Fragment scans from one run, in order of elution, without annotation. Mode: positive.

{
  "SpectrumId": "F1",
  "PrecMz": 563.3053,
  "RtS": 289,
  "peakList": [[375.1986, 3.8], [563.3029, 100.0]]
}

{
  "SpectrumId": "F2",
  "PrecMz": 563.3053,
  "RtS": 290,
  "peakList": [[563.3039, 100.0]]
}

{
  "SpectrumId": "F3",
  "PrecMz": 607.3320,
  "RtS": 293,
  "peakList": [[607.3304, 100.0]]
}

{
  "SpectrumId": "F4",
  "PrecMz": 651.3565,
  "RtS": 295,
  "peakList": [[651.3566, 100.0]]
}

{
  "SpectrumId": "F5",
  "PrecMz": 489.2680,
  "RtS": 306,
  "peakList": [[301.1619, 4.0], [489.2668, 100.0]]
}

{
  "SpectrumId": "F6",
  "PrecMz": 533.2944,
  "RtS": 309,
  "peakList": [[532.3102, 4.6], [533.2938, 100.0]]
}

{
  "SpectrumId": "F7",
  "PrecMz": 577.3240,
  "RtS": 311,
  "peakList": [[461.2401, 5.4], [577.3208, 100.0]]
}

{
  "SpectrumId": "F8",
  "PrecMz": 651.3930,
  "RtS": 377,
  "peakList": [[650.3838, 1.3], [651.3936, 100.0]]
}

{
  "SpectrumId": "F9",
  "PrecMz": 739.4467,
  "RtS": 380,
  "peakList": [[133.0864, 4.3], [739.4413, 100.0]]
}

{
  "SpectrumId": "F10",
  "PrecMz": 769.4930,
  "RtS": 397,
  "peakList": [[437.1932, 4.3], [767.5087, 4.5], [769.4933, 100.0]]
}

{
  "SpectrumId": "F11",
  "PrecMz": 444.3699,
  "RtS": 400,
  "peakList": [[99.0443, 14.5], [109.1025, 7.7], [135.1165, 7.8], [149.1304, 5.9], [245.2260, 7.7], [263.2363, 10.2], [307.2630, 100.0], [308.2658, 23.4], [325.2733, 25.3], [444.3673, 52.9]]
}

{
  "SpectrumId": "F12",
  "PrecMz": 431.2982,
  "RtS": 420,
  "peakList": [[188.1298, 6.3], [211.1318, 34.5], [300.2170, 23.2], [301.2195, 5.7], [387.1506, 6.5], [388.1402, 3.6], [405.1627, 4.4], [406.1649, 3.4], [429.3118, 4.3], [431.2988, 100.0]]
}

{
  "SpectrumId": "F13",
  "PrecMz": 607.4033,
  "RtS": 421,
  "peakList": [[503.3539, 3.8], [605.2933, 3.5], [607.4012, 100.0]]
}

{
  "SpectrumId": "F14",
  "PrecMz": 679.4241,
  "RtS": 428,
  "peakList": [[677.3858, 3.0], [679.4230, 100.0]]
}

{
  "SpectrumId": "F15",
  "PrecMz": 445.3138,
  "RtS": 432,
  "peakList": [[99.0447, 4.4], [183.1367, 3.9], [325.2706, 14.4], [326.2754, 4.3], [445.3141, 100.0]]
}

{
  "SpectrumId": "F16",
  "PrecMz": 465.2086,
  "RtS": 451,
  "peakList": [[365.1462, 9.0], [383.1589, 9.9], [384.1628, 6.0], [385.2915, 100.0], [386.2920, 30.8], [387.2931, 5.4], [401.1655, 8.9], [419.1744, 27.9], [420.1770, 6.7], [437.1872, 13.2]]
}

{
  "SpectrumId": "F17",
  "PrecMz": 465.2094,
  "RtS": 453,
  "peakList": [[365.1479, 6.3], [383.1543, 6.8], [385.2923, 100.0], [386.2943, 23.2], [387.2993, 5.3], [401.1686, 9.9], [419.1763, 17.8], [420.1811, 5.6], [437.1861, 8.0], [463.2988, 10.1]]
}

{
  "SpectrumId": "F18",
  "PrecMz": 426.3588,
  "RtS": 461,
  "peakList": [[95.0853, 9.4], [109.1008, 6.3], [121.1013, 4.2], [137.1298, 3.4], [307.2634, 100.0], [308.2654, 21.7], [309.2632, 5.8], [383.1514, 4.0], [419.1722, 3.2], [426.3599, 17.6]]
}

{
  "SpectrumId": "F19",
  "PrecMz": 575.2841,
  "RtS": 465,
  "peakList": [[277.2121, 5.3], [455.3332, 15.4], [495.3294, 8.4], [571.8545, 13.8], [572.3595, 8.1], [572.8582, 11.2], [573.3516, 5.6], [575.2834, 100.0]]
}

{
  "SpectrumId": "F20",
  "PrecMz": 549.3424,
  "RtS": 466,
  "peakList": [[144.0746, 5.4], [177.1109, 7.6], [473.3449, 25.3], [546.3381, 6.8], [547.3788, 28.3], [549.3431, 100.0]]
}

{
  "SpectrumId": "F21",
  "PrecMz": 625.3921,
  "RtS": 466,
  "peakList": [[177.1139, 4.2], [621.9105, 7.6], [622.3998, 8.2], [623.4086, 4.3], [625.3914, 100.0]]
}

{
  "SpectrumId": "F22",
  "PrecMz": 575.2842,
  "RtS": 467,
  "peakList": [[133.0871, 5.0], [233.1894, 3.1], [277.2161, 6.6], [455.3299, 6.9], [513.1005, 3.0], [572.3494, 3.3], [575.2834, 100.0]]
}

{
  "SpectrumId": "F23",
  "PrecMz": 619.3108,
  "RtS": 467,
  "peakList": [[142.9369, 1.1], [177.1110, 0.8], [283.1089, 1.1], [499.3573, 6.2], [500.3609, 1.7], [539.3525, 1.6], [540.3568, 0.9], [619.3099, 100.0]]
}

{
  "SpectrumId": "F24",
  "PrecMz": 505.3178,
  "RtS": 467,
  "peakList": [[144.0782, 5.2], [379.1564, 4.6], [502.8061, 8.7], [503.3565, 22.8], [505.3150, 100.0]]
}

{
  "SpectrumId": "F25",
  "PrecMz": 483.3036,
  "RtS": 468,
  "peakList": [[104.1097, 4.5], [144.0759, 4.5], [480.2949, 6.6], [480.7918, 10.6], [481.3061, 8.0], [483.3028, 100.0]]
}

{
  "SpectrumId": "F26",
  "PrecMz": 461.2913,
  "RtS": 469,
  "peakList": [[177.1128, 7.8], [401.1631, 5.0], [459.3305, 19.2], [461.2908, 100.0]]
}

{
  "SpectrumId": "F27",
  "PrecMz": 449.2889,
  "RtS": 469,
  "peakList": [[199.0929, 3.3], [337.1634, 3.9], [365.1472, 8.0], [383.1554, 5.5], [401.1645, 11.6], [402.1720, 2.8], [419.1759, 9.4], [421.1715, 2.9], [437.1875, 4.1], [449.2870, 100.0]]
}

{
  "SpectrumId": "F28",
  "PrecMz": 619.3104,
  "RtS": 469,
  "peakList": [[165.0945, 4.2], [499.3692, 4.6], [500.3684, 4.2], [596.6053, 6.7], [619.3098, 100.0]]
}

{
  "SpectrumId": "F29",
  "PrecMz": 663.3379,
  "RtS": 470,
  "peakList": [[133.0867, 2.0], [177.1105, 2.1], [543.3875, 4.2], [544.3862, 3.3], [563.3972, 1.8], [663.3353, 100.0]]
}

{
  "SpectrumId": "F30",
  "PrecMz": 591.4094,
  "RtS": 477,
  "peakList": [[307.2606, 6.0], [589.3293, 3.6], [591.4063, 100.0]]
}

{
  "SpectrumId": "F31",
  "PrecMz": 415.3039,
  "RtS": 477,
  "peakList": [[281.2437, 7.8], [283.2631, 3.1], [295.2651, 16.5], [337.2019, 5.6], [413.3020, 2.5], [415.3027, 100.0]]
}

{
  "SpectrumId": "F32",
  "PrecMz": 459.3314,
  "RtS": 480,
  "peakList": [[354.3360, 11.6], [355.3390, 5.5], [379.1591, 7.7], [397.1677, 10.1], [407.1867, 4.4], [415.1800, 5.2], [417.2152, 4.9], [433.1896, 11.1], [451.1944, 5.7], [459.3290, 100.0]]
}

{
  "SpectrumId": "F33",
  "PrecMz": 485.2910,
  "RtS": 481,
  "peakList": [[227.1978, 10.6], [233.0692, 7.3], [287.1455, 5.9], [375.2022, 11.2], [401.1649, 7.0], [407.2063, 6.8], [440.2232, 6.1], [482.2820, 9.9], [482.7872, 9.0], [485.2878, 100.0]]
}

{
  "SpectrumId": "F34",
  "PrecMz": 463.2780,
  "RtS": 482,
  "peakList": [[199.0924, 13.4], [227.2006, 46.3], [379.1629, 11.9], [415.1821, 24.4], [416.1862, 15.0], [417.2126, 15.2], [433.1931, 20.8], [451.2024, 11.8], [460.7643, 13.2], [463.2801, 100.0]]
}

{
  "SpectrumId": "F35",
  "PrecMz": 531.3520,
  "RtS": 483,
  "peakList": [[227.2033, 1.0], [294.3130, 1.3], [331.1749, 0.9], [529.3250, 2.1], [529.3682, 2.9], [529.8169, 1.8], [531.3494, 100.0]]
}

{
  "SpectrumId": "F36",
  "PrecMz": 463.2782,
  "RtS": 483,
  "peakList": [[227.1990, 100.0], [287.1406, 25.2], [397.1720, 20.6], [415.1806, 56.9], [415.6766, 19.8], [424.1910, 24.1], [433.1936, 52.0], [460.2675, 23.9], [460.7720, 23.0], [461.2745, 19.4]]
}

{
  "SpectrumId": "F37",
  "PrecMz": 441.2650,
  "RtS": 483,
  "peakList": [[227.2001, 51.9], [228.2029, 28.5], [243.1235, 44.3], [307.2601, 43.2], [308.2629, 22.5], [315.1701, 23.4], [438.2526, 25.4], [438.7578, 23.4], [439.2607, 38.1], [441.2639, 100.0]]
}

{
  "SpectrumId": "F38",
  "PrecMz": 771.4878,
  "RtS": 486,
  "peakList": [[768.0046, 1.1], [771.4866, 100.0]]
}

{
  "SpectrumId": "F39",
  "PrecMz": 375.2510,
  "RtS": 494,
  "peakList": [[249.1127, 3.8], [283.2640, 17.6], [284.2661, 24.7], [285.2680, 5.3], [353.1984, 3.8], [371.2128, 4.8], [375.2515, 100.0]]
}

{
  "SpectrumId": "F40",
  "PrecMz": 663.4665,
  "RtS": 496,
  "peakList": [[184.0730, 2.6], [323.2608, 2.0], [661.4556, 2.3], [663.4661, 100.0]]
}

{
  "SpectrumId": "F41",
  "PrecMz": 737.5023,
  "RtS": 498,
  "peakList": [[735.5156, 1.0], [737.5020, 100.0]]
}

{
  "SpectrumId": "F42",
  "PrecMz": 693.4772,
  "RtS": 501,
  "peakList": [[133.0878, 0.8], [522.2882, 0.9], [693.4765, 100.0]]
}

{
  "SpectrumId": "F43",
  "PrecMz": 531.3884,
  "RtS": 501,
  "peakList": [[529.3679, 2.1], [531.3867, 100.0]]
}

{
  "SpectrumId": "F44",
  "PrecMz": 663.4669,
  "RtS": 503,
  "peakList": [[184.0743, 4.1], [629.4250, 1.7], [663.4670, 100.0]]
}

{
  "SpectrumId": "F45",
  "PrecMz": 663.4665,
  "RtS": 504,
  "peakList": [[663.4668, 100.0]]
}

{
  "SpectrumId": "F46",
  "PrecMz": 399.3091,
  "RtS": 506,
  "peakList": [[297.2779, 4.1], [309.2787, 59.0], [310.2818, 17.2], [311.2881, 2.2], [399.3104, 100.0]]
}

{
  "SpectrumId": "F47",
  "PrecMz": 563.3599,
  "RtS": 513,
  "peakList": [[133.0875, 2.8], [144.0773, 2.2], [177.1106, 3.5], [188.0963, 1.6], [377.2152, 1.9], [399.2734, 1.4], [560.3484, 3.0], [560.8491, 5.3], [561.3968, 11.2], [563.3588, 100.0]]
}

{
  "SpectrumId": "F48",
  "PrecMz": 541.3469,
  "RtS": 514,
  "peakList": [[133.0860, 3.3], [144.0784, 2.7], [177.1115, 2.3], [215.1261, 2.1], [283.2634, 2.7], [333.1875, 2.1], [538.3365, 3.5], [538.8370, 4.4], [539.3372, 3.6], [541.3455, 100.0]]
}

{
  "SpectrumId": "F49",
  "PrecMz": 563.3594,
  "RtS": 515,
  "peakList": [[133.0837, 4.6], [166.0879, 4.6], [188.1047, 10.0], [282.2804, 5.7], [465.2470, 5.1], [560.3524, 6.2], [560.8458, 4.9], [561.3939, 29.7], [563.3577, 100.0]]
}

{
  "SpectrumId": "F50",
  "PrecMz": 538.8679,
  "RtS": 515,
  "peakList": [[133.0853, 84.0], [144.0755, 38.1], [177.1121, 100.0], [188.1008, 44.7], [215.1290, 84.9], [283.2622, 86.0], [333.1861, 66.1], [375.1947, 47.5], [413.2960, 39.8], [463.2468, 37.9]]
}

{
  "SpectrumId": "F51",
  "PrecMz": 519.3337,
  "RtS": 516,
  "peakList": [[133.0865, 2.6], [166.0907, 2.3], [177.1103, 1.9], [333.1894, 2.3], [377.2169, 2.0], [516.3242, 6.0], [516.8281, 4.3], [517.3181, 1.9], [517.3717, 7.2], [519.3335, 100.0]]
}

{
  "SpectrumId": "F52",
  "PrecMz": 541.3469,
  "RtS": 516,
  "peakList": [[133.0871, 3.9], [215.1274, 44.7], [216.1301, 6.1], [283.2629, 50.7], [284.2668, 5.3], [333.1862, 2.7], [538.3315, 5.1], [538.8336, 6.2], [539.3423, 2.5], [541.3464, 100.0]]
}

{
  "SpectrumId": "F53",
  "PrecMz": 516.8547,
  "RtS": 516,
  "peakList": [[133.0874, 86.8], [144.0756, 41.7], [166.0906, 66.0], [177.1091, 79.2], [187.1346, 29.2], [221.1346, 32.5], [289.1593, 54.2], [333.1890, 100.0], [377.2145, 43.2], [494.3083, 37.0]]
}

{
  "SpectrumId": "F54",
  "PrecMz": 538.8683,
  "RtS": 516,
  "peakList": [[133.0865, 8.7], [144.0767, 8.4], [166.0895, 5.1], [177.1119, 10.0], [215.1284, 90.1], [216.1313, 4.9], [227.2028, 5.6], [283.2628, 100.0], [289.1632, 6.3], [377.2121, 5.0]]
}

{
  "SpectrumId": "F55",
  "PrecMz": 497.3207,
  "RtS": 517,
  "peakList": [[133.0837, 2.0], [144.0778, 2.4], [177.1117, 6.0], [333.1859, 3.1], [377.2108, 2.0], [481.2625, 3.2], [494.3069, 4.3], [494.8144, 2.7], [495.3180, 3.1], [497.3188, 100.0]]
}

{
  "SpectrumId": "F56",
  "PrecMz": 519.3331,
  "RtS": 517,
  "peakList": [[166.0865, 4.0], [177.1133, 5.7], [282.2740, 4.0], [377.2108, 4.6], [421.2377, 2.9], [516.3256, 6.7], [516.8264, 7.2], [517.3687, 8.7], [517.8298, 5.7], [519.3318, 100.0]]
}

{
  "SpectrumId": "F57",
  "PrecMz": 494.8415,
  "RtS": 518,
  "peakList": [[133.0859, 100.0], [144.0767, 24.7], [166.0895, 43.7], [177.1112, 88.4], [218.0954, 21.2], [277.0986, 33.5], [333.1895, 34.6], [377.2144, 57.0], [472.2984, 26.8], [481.2631, 28.0]]
}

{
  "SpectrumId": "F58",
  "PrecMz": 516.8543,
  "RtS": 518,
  "peakList": [[133.0873, 100.0], [144.0784, 88.0], [177.1094, 82.0], [277.0962, 45.5], [289.1582, 44.6], [333.1886, 58.4], [375.2041, 57.9], [377.2129, 77.7], [515.3531, 54.1]]
}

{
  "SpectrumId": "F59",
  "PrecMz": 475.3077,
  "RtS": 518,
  "peakList": [[133.0854, 2.1], [177.1131, 2.4], [233.0666, 1.4], [282.2794, 1.6], [333.1922, 2.1], [472.2964, 6.3], [472.7995, 6.4], [473.2955, 1.8], [473.3456, 6.3], [475.3062, 100.0]]
}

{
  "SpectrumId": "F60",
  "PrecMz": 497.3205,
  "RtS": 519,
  "peakList": [[133.0859, 3.1], [144.0761, 3.5], [166.0901, 2.9], [177.1107, 4.0], [221.1365, 2.7], [377.2102, 3.0], [472.8011, 2.7], [494.3113, 5.7], [494.8133, 5.3], [497.3191, 100.0]]
}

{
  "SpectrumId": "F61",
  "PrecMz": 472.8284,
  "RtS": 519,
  "peakList": [[133.0873, 63.7], [144.0766, 100.0], [166.0902, 57.8], [177.1119, 85.7], [233.0715, 60.9], [251.0776, 50.5], [289.1604, 90.6], [333.1912, 74.3], [377.2145, 49.1], [450.2822, 67.0]]
}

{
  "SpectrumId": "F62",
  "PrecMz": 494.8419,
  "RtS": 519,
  "peakList": [[133.0861, 100.0], [144.0768, 32.7], [177.1123, 36.0], [289.1615, 30.4], [333.1888, 85.1], [427.2163, 45.6]]
}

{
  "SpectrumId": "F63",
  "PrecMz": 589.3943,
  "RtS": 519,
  "peakList": [[227.1966, 3.8], [229.1427, 7.6], [283.2583, 8.5], [284.2661, 5.0], [311.2906, 3.2], [586.4728, 3.5], [587.4116, 2.9], [587.4649, 3.0], [589.3936, 100.0]]
}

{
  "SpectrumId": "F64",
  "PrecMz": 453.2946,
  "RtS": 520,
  "peakList": [[133.0876, 2.9], [199.0915, 2.1], [221.1350, 1.9], [233.0686, 2.2], [333.1876, 3.0], [429.2725, 1.9], [450.2881, 8.1], [450.7866, 8.5], [451.2863, 5.9], [453.2938, 100.0]]
}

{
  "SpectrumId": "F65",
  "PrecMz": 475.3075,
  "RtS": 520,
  "peakList": [[133.0843, 3.8], [144.0761, 3.1], [166.0908, 3.1], [177.1099, 5.4], [333.1914, 4.0], [377.2071, 2.9], [472.2948, 5.1], [472.7955, 5.9], [473.3426, 17.5], [475.3052, 100.0]]
}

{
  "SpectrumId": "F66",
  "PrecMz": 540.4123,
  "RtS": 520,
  "peakList": [[215.1283, 10.5], [227.2003, 100.0], [228.2040, 15.1], [283.2616, 5.8]]
}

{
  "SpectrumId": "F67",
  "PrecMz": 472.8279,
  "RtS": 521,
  "peakList": [[133.0857, 58.5], [144.0763, 100.0], [233.0673, 72.0], [289.1599, 53.5], [311.2971, 58.5], [333.1931, 65.4], [450.7790, 48.2]]
}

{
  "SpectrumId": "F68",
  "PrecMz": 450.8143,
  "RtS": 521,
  "peakList": [[133.0842, 100.0], [207.0511, 38.5], [233.0709, 82.7], [251.0797, 44.7], [265.1588, 44.5], [277.0954, 52.4], [333.1851, 64.7], [349.1803, 41.0], [428.2733, 50.1], [429.2817, 42.5]]
}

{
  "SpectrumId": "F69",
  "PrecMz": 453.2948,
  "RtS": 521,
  "peakList": [[144.0780, 3.9], [259.0832, 3.2], [277.0992, 3.2], [428.2702, 3.6], [428.7721, 4.5], [450.2816, 10.6], [450.7867, 8.3], [451.2917, 3.6], [451.7909, 3.3], [453.2941, 100.0]]
}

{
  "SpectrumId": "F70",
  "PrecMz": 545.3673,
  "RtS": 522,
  "peakList": [[215.1260, 4.1], [227.2005, 2.5], [283.2634, 4.1], [345.1933, 1.9], [545.3698, 100.0]]
}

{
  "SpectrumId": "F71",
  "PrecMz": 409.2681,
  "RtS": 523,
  "peakList": [[189.0430, 25.6], [190.0452, 27.1], [233.0727, 42.0], [251.0802, 27.0], [384.7490, 37.1], [406.2570, 51.3], [406.7593, 100.0], [407.2602, 65.5], [407.7605, 39.2], [409.2690, 70.4]]
}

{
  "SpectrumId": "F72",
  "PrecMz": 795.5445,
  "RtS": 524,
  "peakList": [[179.1176, 2.0], [406.2540, 2.4], [795.5433, 100.0]]
}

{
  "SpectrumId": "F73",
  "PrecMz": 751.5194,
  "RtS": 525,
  "peakList": [[133.0856, 0.6], [177.1070, 0.6], [384.2496, 0.5], [384.7418, 0.5], [749.4962, 1.0], [751.5174, 100.0]]
}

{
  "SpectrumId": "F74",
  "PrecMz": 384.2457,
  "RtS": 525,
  "peakList": [[183.0790, 10.4], [189.0426, 14.1], [207.0540, 10.5], [233.0687, 16.7], [251.0794, 13.9], [277.0939, 17.2], [311.2950, 18.1], [321.1207, 9.6], [362.2333, 13.1], [384.2444, 100.0]]
}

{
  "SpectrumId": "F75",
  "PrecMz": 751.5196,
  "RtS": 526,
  "peakList": [[749.5089, 1.4], [751.5182, 100.0]]
}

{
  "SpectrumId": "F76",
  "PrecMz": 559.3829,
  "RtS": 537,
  "peakList": [[199.1338, 11.8], [283.2606, 9.5], [284.2690, 6.9], [311.2961, 3.9], [557.3629, 4.8], [559.3809, 100.0]]
}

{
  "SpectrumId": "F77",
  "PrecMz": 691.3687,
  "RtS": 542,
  "peakList": [[571.4175, 4.2], [691.3654, 100.0]]
}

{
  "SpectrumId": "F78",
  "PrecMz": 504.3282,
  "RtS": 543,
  "peakList": [[133.0828, 6.3], [144.0728, 6.5], [177.1114, 4.0], [333.1877, 7.5], [501.3203, 3.9], [501.3772, 11.3], [501.8262, 5.1], [502.3337, 5.8], [502.3866, 6.3], [504.3266, 100.0]]
}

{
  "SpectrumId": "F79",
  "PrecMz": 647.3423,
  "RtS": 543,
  "peakList": [[527.3894, 5.5], [645.4175, 13.4], [645.7353, 5.8], [647.3403, 100.0]]
}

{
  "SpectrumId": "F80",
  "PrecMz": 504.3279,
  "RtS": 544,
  "peakList": [[133.0860, 6.4], [188.1038, 5.7], [289.1584, 4.7], [459.2954, 5.5], [501.3720, 16.6], [502.3793, 16.8], [504.3263, 100.0]]
}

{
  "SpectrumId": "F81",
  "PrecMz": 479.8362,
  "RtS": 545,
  "peakList": [[133.0853, 100.0], [144.0733, 60.2], [166.0894, 57.4], [177.1104, 50.2], [189.0437, 41.9], [207.0479, 45.4], [333.1899, 46.7], [375.2093, 39.2], [377.2153, 55.0], [477.3292, 59.1]]
}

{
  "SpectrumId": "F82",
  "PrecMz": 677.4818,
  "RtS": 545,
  "peakList": [[133.0823, 3.2], [159.1399, 2.8], [674.4365, 3.9], [675.4534, 4.2], [677.4786, 100.0]]
}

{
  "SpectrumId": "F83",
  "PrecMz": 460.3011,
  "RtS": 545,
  "peakList": [[233.0668, 7.0], [457.3015, 11.1], [457.3498, 6.6], [458.3020, 6.3], [460.3014, 100.0]]
}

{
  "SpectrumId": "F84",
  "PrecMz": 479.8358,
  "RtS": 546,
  "peakList": [[133.0840, 100.0]]
}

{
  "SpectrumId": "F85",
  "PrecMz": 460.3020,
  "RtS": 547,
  "peakList": [[133.0858, 6.6], [177.1100, 8.4], [457.2945, 11.3], [457.3511, 11.9], [457.7886, 11.9], [458.3046, 7.0], [458.3582, 10.4], [460.3010, 100.0]]
}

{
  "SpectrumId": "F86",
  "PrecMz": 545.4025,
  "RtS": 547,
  "peakList": [[545.4026, 100.0]]
}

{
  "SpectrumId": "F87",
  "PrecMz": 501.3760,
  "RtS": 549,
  "peakList": [[501.3762, 100.0]]
}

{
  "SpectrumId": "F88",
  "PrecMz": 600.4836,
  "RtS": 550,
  "peakList": [[215.1276, 78.5], [216.1319, 9.1], [229.1438, 3.8], [311.2949, 100.0], [312.2976, 23.8], [313.3024, 3.8], [598.3856, 9.7], [598.4734, 3.3], [598.8947, 12.2], [600.4821, 30.5]]
}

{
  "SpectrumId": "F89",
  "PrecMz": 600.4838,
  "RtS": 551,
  "peakList": [[125.0937, 4.9], [133.0858, 3.1], [215.1277, 78.6], [216.1310, 15.6], [311.2943, 100.0], [312.2971, 30.3], [598.3980, 14.1], [598.8992, 10.3], [600.4814, 32.2]]
}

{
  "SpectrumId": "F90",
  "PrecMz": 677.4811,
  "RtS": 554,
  "peakList": [[675.4630, 8.6], [677.4803, 100.0]]
}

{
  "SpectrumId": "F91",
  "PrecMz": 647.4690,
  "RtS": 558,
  "peakList": [[431.2529, 3.1], [643.4099, 4.3], [643.9126, 16.0], [644.4127, 11.8], [644.9175, 9.3], [645.4316, 7.6], [647.4694, 100.0]]
}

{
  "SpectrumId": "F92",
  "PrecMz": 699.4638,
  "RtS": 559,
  "peakList": [[133.0869, 2.7], [177.1081, 2.9], [699.4639, 100.0]]
}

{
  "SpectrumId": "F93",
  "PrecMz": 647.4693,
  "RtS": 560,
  "peakList": [[307.2642, 58.6], [308.2685, 5.6], [605.3966, 5.1], [643.9124, 7.4], [644.4194, 10.6], [647.4698, 100.0]]
}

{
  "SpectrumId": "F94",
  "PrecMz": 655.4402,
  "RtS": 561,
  "peakList": [[621.3914, 2.7], [621.9011, 2.6], [653.3845, 2.4], [655.4407, 100.0]]
}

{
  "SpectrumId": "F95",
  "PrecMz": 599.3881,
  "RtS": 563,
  "peakList": [[133.0853, 5.5], [166.0889, 4.3], [169.1958, 3.9], [177.1091, 8.4], [188.1030, 4.2], [334.1955, 4.5], [597.3842, 5.2], [599.3854, 100.0]]
}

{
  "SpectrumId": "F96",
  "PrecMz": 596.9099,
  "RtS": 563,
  "peakList": [[133.0842, 77.9], [144.0753, 83.1], [177.1076, 79.2], [333.1918, 100.0]]
}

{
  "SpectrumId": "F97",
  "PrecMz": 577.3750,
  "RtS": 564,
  "peakList": [[133.0843, 3.3], [144.0765, 3.8], [166.0854, 4.8], [177.1126, 6.3], [333.1840, 4.2], [419.2295, 2.9], [421.2398, 3.1], [575.4078, 5.9], [577.3732, 100.0]]
}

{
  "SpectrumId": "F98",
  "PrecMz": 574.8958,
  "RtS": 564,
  "peakList": [[133.0859, 100.0], [144.0757, 50.0], [166.0906, 65.7], [572.3641, 50.4]]
}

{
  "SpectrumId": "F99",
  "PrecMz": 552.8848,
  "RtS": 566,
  "peakList": [[133.0873, 70.4], [144.0772, 100.0], [166.0863, 57.5], [177.1121, 42.5], [283.2615, 57.5], [377.2145, 65.7]]
}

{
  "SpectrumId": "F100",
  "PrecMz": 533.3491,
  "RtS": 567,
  "peakList": [[133.0854, 2.3], [144.0765, 4.8], [166.0894, 4.7], [177.1113, 3.9], [333.1884, 5.1], [375.1967, 2.1], [530.3573, 4.8], [530.8445, 2.5], [531.3751, 3.9], [533.3484, 100.0]]
}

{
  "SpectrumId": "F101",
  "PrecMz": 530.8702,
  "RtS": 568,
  "peakList": [[133.0864, 95.1], [134.0893, 65.9], [144.0768, 88.3], [166.0899, 99.2], [177.1121, 80.1], [188.1033, 59.4], [333.1920, 54.9], [377.2138, 51.6], [525.2911, 56.9], [529.3608, 100.0]]
}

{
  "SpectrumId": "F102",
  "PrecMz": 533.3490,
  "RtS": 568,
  "peakList": [[144.0755, 6.2], [177.1118, 6.2], [326.3101, 6.1], [377.2150, 4.7], [530.8429, 4.9], [531.3793, 7.0], [533.3476, 100.0]]
}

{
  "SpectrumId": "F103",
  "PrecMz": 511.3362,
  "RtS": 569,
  "peakList": [[133.0864, 8.1], [144.0792, 3.3], [166.0916, 5.1], [177.1117, 7.7], [283.2637, 3.1], [333.1857, 4.4], [397.2661, 5.6], [508.3277, 5.5], [508.8243, 7.0], [511.3356, 100.0]]
}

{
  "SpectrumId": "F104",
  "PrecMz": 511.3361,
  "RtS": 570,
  "peakList": [[133.0858, 6.5], [144.0748, 3.7], [333.1926, 3.7], [397.2723, 4.7], [455.3345, 4.3], [508.8301, 3.8], [511.3327, 100.0]]
}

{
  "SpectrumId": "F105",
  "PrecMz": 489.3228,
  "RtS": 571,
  "peakList": [[133.0842, 4.5], [144.0752, 4.8], [177.1114, 5.4], [283.2570, 3.2], [343.2486, 3.4], [377.2087, 3.9], [486.3127, 8.2], [486.8149, 3.9], [487.3301, 4.1], [489.3206, 100.0]]
}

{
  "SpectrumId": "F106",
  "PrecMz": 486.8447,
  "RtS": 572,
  "peakList": [[133.0829, 72.7], [177.1112, 72.7], [275.1094, 39.9], [277.0955, 47.8], [343.2527, 51.4], [365.3498, 66.6], [377.2126, 52.9], [421.2439, 43.2], [479.2472, 48.6], [481.2548, 100.0]]
}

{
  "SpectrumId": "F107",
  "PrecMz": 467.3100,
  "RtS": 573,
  "peakList": [[144.0804, 4.4], [333.1931, 3.2], [377.2129, 5.6], [427.2957, 3.5], [464.3016, 7.8], [464.8027, 6.8], [465.3064, 8.0], [467.3084, 100.0]]
}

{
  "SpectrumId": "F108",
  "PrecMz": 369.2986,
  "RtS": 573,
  "peakList": [[310.3047, 4.9], [311.2942, 6.0], [369.2976, 100.0]]
}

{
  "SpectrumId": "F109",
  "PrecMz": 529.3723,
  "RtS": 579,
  "peakList": [[527.3653, 2.1], [529.3706, 100.0]]
}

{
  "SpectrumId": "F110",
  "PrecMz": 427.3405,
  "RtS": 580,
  "peakList": [[339.3261, 76.6], [340.3281, 24.1], [427.3396, 100.0]]
}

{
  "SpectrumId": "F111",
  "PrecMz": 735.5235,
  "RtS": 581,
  "peakList": [[733.4675, 1.4], [735.5233, 100.0]]
}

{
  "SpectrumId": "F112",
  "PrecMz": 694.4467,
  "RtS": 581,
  "peakList": [[144.0738, 5.5], [166.0897, 6.6], [377.2151, 6.0], [691.4974, 93.5], [692.5000, 66.0], [694.4442, 100.0]]
}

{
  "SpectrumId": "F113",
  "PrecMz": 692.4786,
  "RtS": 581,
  "peakList": [[133.0848, 100.0], [144.0765, 59.6], [177.1111, 92.8], [210.1160, 88.8], [221.1382, 56.9], [254.1433, 72.6], [333.1840, 72.6], [377.2159, 72.2]]
}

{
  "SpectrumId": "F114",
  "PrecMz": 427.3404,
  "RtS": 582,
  "peakList": [[311.2882, 6.0], [339.3258, 82.9], [340.3284, 16.5], [427.3407, 100.0]]
}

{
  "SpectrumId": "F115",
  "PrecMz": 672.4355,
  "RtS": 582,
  "peakList": [[133.0857, 4.8], [144.0774, 3.5], [161.1197, 2.8], [166.0873, 6.3], [177.1123, 5.9], [283.2559, 3.2], [333.1872, 2.6], [421.2442, 3.9], [669.4151, 5.1], [672.4348, 100.0]]
}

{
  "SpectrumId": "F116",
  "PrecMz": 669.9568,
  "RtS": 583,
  "peakList": [[133.0864, 68.8], [144.0750, 63.7], [166.0916, 49.1], [177.1110, 63.4], [188.1045, 70.2], [210.1102, 51.2], [283.2632, 100.0], [333.1902, 33.9], [377.2141, 34.2], [378.2246, 42.8]]
}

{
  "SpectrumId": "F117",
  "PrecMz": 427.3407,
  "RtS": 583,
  "peakList": [[311.2909, 1.9], [339.3268, 40.1], [340.3253, 10.2], [427.3400, 100.0]]
}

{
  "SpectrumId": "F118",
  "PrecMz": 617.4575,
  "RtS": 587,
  "peakList": [[133.0845, 3.3], [539.2321, 2.9], [617.4574, 100.0]]
}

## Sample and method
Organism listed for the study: Homo sapiens
Mass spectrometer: maXis
Preparation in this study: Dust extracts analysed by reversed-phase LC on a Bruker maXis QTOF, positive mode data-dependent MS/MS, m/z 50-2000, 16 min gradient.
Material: child mattress dust
Health: no asthma
Project: Mattress Dust
